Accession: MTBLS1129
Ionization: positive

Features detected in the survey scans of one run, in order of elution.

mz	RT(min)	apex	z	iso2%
285.134	1.99	3.9e3	-	-
350.706	1.99	3.7e3	2	-
265.080	1.99	3.6e3	-	-
479.066	1.99	2.9e3	-	-
329.194	1.99	2.5e3	-	-
465.704	1.99	2.4e3	-	-
509.221	1.99	1.1e4	2	-
487.240	1.99	7.1e3	2	-
266.160	1.99	5.9e3	-	-
498.229	1.99	4.3e3	2	-
520.210	1.99	3.7e3	2	-
320.163	1.99	3.5e3	-	-
237.087	2.00	3.9e3	-	-
370.204	2.00	3.8e3	3	-
412.903	2.00	2.2e3	3	-
495.255	2.00	6.0e3	1	-
239.969	2.00	4.9e3	-	-
291.168	2.00	4.5e3	1	-
600.346	2.01	1.0e4	1	-
631.279	2.01	3.3e3	2	-
397.172	2.01	3.0e3	-	-
546.805	2.01	1.0e4	2	-
601.769	2.01	5.0e3	-	-
612.756	2.01	4.2e3	2	-
377.522	2.01	3.8e3	3	-
565.779	2.01	2.8e3	2	-
280.099	2.02	8.8e3	-	-
231.910	2.02	6.7e3	-	-
77.039	2.02	5.5e3	-	-
100.113	2.02	5.5e3	-	-
368.848	2.02	5.2e3	-	-
101.950	2.02	3.7e3	-	-
343.201	2.02	2.2e3	-	-
400.672	2.02	3.6e3	2	-
374.878	2.02	3.6e3	3	-
453.676	2.02	2.3e3	-	-
255.000	2.02	2.2e3	-	-
434.701	2.02	2.1e3	-	-
302.675	2.03	3.1e3	2	-
357.710	2.03	2.3e3	2	-
